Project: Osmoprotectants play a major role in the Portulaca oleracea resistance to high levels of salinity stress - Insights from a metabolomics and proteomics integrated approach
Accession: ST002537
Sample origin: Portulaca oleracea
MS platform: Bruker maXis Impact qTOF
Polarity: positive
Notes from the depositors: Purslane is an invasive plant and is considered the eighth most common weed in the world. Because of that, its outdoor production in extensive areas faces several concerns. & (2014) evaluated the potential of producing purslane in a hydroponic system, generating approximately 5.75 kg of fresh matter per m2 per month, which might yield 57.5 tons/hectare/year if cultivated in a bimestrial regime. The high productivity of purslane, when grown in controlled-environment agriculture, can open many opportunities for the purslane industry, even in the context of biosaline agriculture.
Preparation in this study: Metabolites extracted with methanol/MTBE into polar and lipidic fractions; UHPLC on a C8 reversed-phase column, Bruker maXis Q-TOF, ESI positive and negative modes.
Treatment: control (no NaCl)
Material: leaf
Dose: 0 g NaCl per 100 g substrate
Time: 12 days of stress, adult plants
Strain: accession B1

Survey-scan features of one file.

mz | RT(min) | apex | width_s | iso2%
274.1 | 17.05 | 1.2e3 | 2 | -
217.1 | 17.06 | 2.6e3 | 10 | -
611.4 | 17.06 | 2.3e3 | 10 | -
669.9 | 17.06 | 2.1e3 | 7 | -
507.1 | 17.06 | 1.8e3 | 4 | -
785.5 | 17.06 | 1.7e3 | 2 | -
243.9 | 17.06 | 1.5e3 | 3 | -
103.1 | 17.06 | 2.3e3 | 12 | -
232.9 | 17.07 | 2.1e3 | 11 | -
524.8 | 17.07 | 2.0e3 | 6 | -
531.4 | 17.07 | 1.6e3 | 4 | -
446.9 | 17.07 | 2.9e3 | 6 | -
261.1 | 17.07 | 2.6e3 | 8 | -
172.1 | 17.07 | 1.9e3 | 8 | -
150.1 | 17.07 | 1.5e3 | 7 | -
259.9 | 17.08 | 1.9e3 | 3 | -
626.4 | 17.08 | 1.3e3 | 4 | -
310.9 | 17.08 | 2.8e3 | 6 | -
81.0 | 17.08 | 2.0e3 | 10 | -
598.8 | 17.08 | 1.3e3 | 2 | -
532.3 | 17.08 | 1.3e3 | 4 | -
245.0 | 17.09 | 1.8e3 | 9 | -
521.8 | 17.10 | 2.1e3 | 12 | -
677.4 | 17.10 | 1.6e3 | 5 | -
485.3 | 17.10 | 2.7e3 | 8 | -
530.8 | 17.10 | 1.8e3 | 4 | -
341.3 | 17.10 | 1.8e3 | 27 | -
586.4 | 17.10 | 1.6e3 | 6 | -
327.1 | 17.11 | 1.5e3 | 4 | -
304.3 | 17.11 | 1.4e3 | 4 | -
192.1 | 17.11 | 1.3e3 | 3 | -
692.4 | 17.11 | 1.1e3 | 2 | -
232.1 | 17.12 | 2.1e3 | 5 | -
667.0 | 17.12 | 2.0e3 | 5 | -
122.1 | 17.12 | 1.9e3 | 8 | -
614.8 | 17.12 | 1.9e3 | 4 | -
647.4 | 17.12 | 1.6e3 | 4 | -
409.2 | 17.12 | 1.6e3 | 4 | -
630.8 | 17.12 | 1.5e3 | 3 | -
691.4 | 17.12 | 1.5e3 | 3 | -
546.8 | 17.12 | 2.1e3 | 5 | -
222.8 | 17.12 | 1.9e3 | 5 | -
562.8 | 17.12 | 1.8e3 | 4 | -
480.8 | 17.12 | 1.4e3 | 2 | -
426.8 | 17.13 | 2.9e3 | 4 | -
403.1 | 17.13 | 2.1e3 | 3 | -
409.3 | 17.13 | 1.6e3 | 3 | -
400.8 | 17.13 | 1.4e3 | 2 | -
155.1 | 17.14 | 1.8e3 | 2 | -
510.8 | 17.14 | 1.7e3 | 3 | -
266.8 | 17.15 | 2.8e3 | 4 | -
623.9 | 17.15 | 1.1e3 | 3 | -
358.8 | 17.15 | 2.2e3 | 3 | -
603.4 | 17.15 | 1.5e3 | 5 | -
494.6 | 17.16 | 1.9e3 | 12 | -
582.5 | 17.16 | 1.7e3 | 2 | -
551.6 | 17.16 | 1.6e3 | 9 | -
482.4 | 17.16 | 1.4e3 | 3 | -
781.1 | 17.16 | 1.3e3 | 2 | -
471.1 | 17.17 | 1.3e3 | 2 | -
373.1 | 17.17 | 1.2e3 | 2 | -
664.5 | 17.17 | 2.5e3 | 3 | -
523.6 | 17.17 | 1.7e3 | 10 | -
780.6 | 17.17 | 1.7e3 | 4 | -
389.0 | 17.17 | 1.3e3 | 2 | -
265.1 | 17.18 | 2.9e3 | 4 | -
371.2 | 17.18 | 2.7e3 | 4 | -
229.2 | 17.18 | 1.8e3 | 1 | -
526.4 | 17.18 | 1.4e3 | 4 | -
453.2 | 17.18 | 1.4e3 | 2 | -
124.1 | 17.18 | 2.7e3 | 2 | -
246.1 | 17.18 | 2.5e3 | 2 | -
241.2 | 17.18 | 2.2e3 | 1 | -
195.1 | 17.18 | 2.0e3 | 6 | -
531.8 | 17.19 | 2.6e3 | 1 | -
449.8 | 17.19 | 1.8e3 | 2 | -
279.9 | 17.20 | 2.9e3 | 3 | -
261.9 | 17.20 | 2.8e3 | 2 | -
135.9 | 17.20 | 2.3e3 | 7 | -
513.8 | 17.20 | 3.0e3 | 2 | -
283.9 | 17.20 | 2.9e3 | 1 | -
265.9 | 17.20 | 2.5e3 | 1 | -
469.8 | 17.20 | 2.5e3 | 2 | -
212.1 | 17.20 | 2.3e3 | 1 | -
220.0 | 17.20 | 2.0e3 | 7 | -
222.1 | 17.20 | 1.7e3 | 2 | -
487.8 | 17.20 | 1.6e3 | 1 | -
336.9 | 17.20 | 1.2e3 | 3 | -
250.9 | 17.21 | 3.0e3 | 1 | -
121.0 | 17.21 | 2.8e3 | 3 | -
204.0 | 17.21 | 2.3e3 | 9 | -
331.9 | 17.21 | 2.0e3 | 3 | -
273.9 | 17.21 | 1.6e3 | 2 | -
94.0 | 17.21 | 1.2e3 | 1 | -
126.0 | 17.21 | 3.0e3 | 2 | -
157.0 | 17.21 | 2.8e3 | 4 | -
307.9 | 17.21 | 2.8e3 | 3 | -
289.9 | 17.21 | 2.6e3 | 2 | -
120.0 | 17.21 | 2.6e3 | 3 | -
85.0 | 17.21 | 2.3e3 | 2 | -
